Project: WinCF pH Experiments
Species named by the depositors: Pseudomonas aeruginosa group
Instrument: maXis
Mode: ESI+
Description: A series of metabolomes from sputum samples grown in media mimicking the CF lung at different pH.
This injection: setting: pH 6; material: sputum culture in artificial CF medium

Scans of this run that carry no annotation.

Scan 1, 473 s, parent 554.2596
119.085	18
132.103	18
155.112	22
198.045	20
213.020	20
222.832	18
257.155	19
269.006	24
304.255	19
316.020	20
359.209	19
360.264	20
419.188	22
554.256	100

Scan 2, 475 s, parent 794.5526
155.087	18
158.077	20
159.113	15
184.072	100
185.072	42
186.075	18
277.198	16
341.371	17
495.400	33
510.555	15
511.562	20
617.513	27
618.517	22
636.415	19

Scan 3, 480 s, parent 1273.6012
173.080	11
262.941	8
385.351	12
581.258	10
582.260	15
634.368	9
636.518	8
637.305	100
638.313	21
639.988	8
789.880	11
803.672	8
1075.572	16
1268.878	9

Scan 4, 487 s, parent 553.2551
224.066	11
225.043	11
281.057	14
291.191	13
298.316	12
300.060	15
301.210	19
305.021	12
313.215	12
331.215	13
355.069	15
419.182	34
419.252	14
553.256	100

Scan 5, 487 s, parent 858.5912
104.109	12
126.058	13
178.089	11
184.073	100
186.075	11
292.855	10
301.210	14
675.525	11
675.573	11
800.519	15
854.670	11
855.569	11
855.672	20
858.581	19

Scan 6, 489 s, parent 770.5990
138.054	16
146.979	16
184.073	100
185.080	17
186.076	12
204.086	38
264.268	16
336.307	12
489.310	12
520.508	30
521.510	15
710.531	12
711.541	14
768.583	15

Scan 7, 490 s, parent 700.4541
96.051	18
184.075	20
317.134	16
329.251	17
363.156	13
487.323	14
517.385	78
518.386	29
519.465	15
641.376	100
642.380	37
643.381	18
645.889	13
700.458	48

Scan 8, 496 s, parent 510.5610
109.106	7
124.084	15
125.162	8
254.282	18
256.292	7
258.281	17
268.302	11
282.320	10
306.248	7
416.363	7
465.557	8
492.548	12
493.552	8
510.561	100

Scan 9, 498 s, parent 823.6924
184.073	100
184.110	4
185.075	16
186.077	6
188.088	5
327.226	5
333.716	5
372.311	4
381.290	7
423.342	83
424.345	22
683.598	6
764.589	8
765.589	6

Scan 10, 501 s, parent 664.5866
164.930	12
172.107	11
178.164	12
184.070	16
184.097	14
219.139	13
230.086	12
265.172	13
305.243	23
306.281	24
381.097	13
381.296	100
382.302	25
661.467	12

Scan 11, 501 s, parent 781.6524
146.986	4
184.073	14
269.215	3
296.277	3
378.300	4
380.240	3
381.297	6
382.293	5
385.241	3
415.256	3
423.346	100
423.403	3
424.347	31
425.349	7

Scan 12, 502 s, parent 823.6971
125.002	3
133.085	3
177.089	2
184.048	2
184.073	20
185.076	3
331.991	2
423.345	100
423.407	2
424.348	31
424.401	2
425.350	7
425.441	2
511.554	2

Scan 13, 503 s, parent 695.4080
126.057	14
138.056	9
168.064	36
186.073	34
204.086	100
204.124	9
205.092	12
335.250	10
366.135	17
382.302	10
423.346	14
518.485	17
536.500	22
537.506	12

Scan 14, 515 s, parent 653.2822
297.147	15
303.233	15
329.092	25
330.104	25
354.403	14
358.320	14
371.281	15
386.170	15
409.063	27
485.103	14
541.153	33
597.219	100
598.229	33
653.286	44

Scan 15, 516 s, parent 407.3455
118.070	12
123.065	13
130.100	14
150.083	14
164.117	14
184.073	100
264.269	27
264.323	15
265.273	22
280.152	12
315.303	13
360.317	13
405.296	31
407.349	19

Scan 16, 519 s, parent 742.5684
184.073	100
215.097	8
220.184	9
225.191	8
246.119	8
274.096	9
313.269	10
320.160	8
373.306	8
401.319	11
403.318	10
421.321	8
605.550	16
651.361	9

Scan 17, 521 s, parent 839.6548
184.072	100
185.077	14
236.140	6
437.352	7
437.363	8
441.326	7
443.350	7
510.548	9
511.625	6
778.614	5
779.621	8
780.578	7
780.620	6
839.657	8

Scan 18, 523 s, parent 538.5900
222.129	9
230.142	9
282.316	11
283.312	9
286.310	18
288.331	8
289.172	7
293.160	7
317.104	8
397.364	9
405.287	8
497.343	8
531.158	10
538.588	100

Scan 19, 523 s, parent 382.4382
102.066	12
107.109	13
109.099	12
111.043	12
111.120	14
121.099	12
123.113	12
158.191	12
159.110	17
184.072	27
215.186	13
264.270	15
292.297	18
382.437	100

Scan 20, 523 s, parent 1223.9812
204.088	8
312.326	9
416.028	7
423.320	100
424.325	52
441.333	40
441.992	7
442.339	23
464.356	7
538.515	7
823.656	29
824.601	7
824.655	19
825.656	11

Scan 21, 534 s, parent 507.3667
95.056	32
104.038	38
138.138	40
169.058	38
240.263	34
254.289	33
258.283	93
270.275	49
282.316	84
286.306	100
417.249	39
492.552	54
505.396	65
507.364	74

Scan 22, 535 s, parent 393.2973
110.015	9
121.028	9
124.089	9
149.023	100
150.025	29
167.034	17
175.173	8
184.075	7
231.121	9
251.235	7
257.231	7
264.271	12
320.338	7
346.162	8

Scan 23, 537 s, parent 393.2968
107.089	4
124.998	5
149.023	100
150.026	14
151.144	5
154.121	5
155.117	7
174.143	8
184.072	11
236.241	5
278.142	4
280.205	5
340.369	5
393.292	7

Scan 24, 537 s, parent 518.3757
119.091	8
243.045	7
305.132	12
324.335	7
361.194	100
362.195	9
364.202	7
382.802	7
417.256	66
417.320	12
418.259	10
473.318	22
515.436	7
516.479	7

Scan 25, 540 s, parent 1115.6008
473.317	30
474.321	36
475.325	10
492.381	10
493.299	8
493.385	6
494.352	7
495.302	100
496.303	53
497.309	10
621.314	20
622.316	7
643.288	39
644.293	10

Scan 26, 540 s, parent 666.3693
57.049	12
223.053	21
271.206	16
279.117	20
335.174	38
453.122	20
454.121	14
509.189	47
510.190	39
565.243	45
621.313	100
621.455	12
622.312	32
623.310	13

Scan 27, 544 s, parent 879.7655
170.135	3
258.280	4
261.130	3
278.230	3
328.168	3
335.183	5
447.373	3
451.379	100
452.381	50
453.380	13
454.397	3
604.537	3
621.312	7
622.325	3

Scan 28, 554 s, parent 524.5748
123.116	11
132.108	9
133.080	9
153.101	11
156.109	9
268.298	21
270.276	8
272.297	10
284.293	11
417.361	8
423.196	10
506.561	11
506.656	9
524.575	100

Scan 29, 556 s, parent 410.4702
109.099	7
123.115	6
125.002	7
159.113	8
184.074	7
184.104	7
186.219	10
225.179	7
264.260	7
289.247	8
332.308	8
353.276	7
396.277	7
410.472	100

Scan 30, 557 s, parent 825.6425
184.073	100
197.038	7
225.167	8
263.233	7
269.181	7
347.331	6
410.356	9
410.474	7
425.334	18
571.440	7
639.538	7
683.593	13
685.606	6
688.638	9
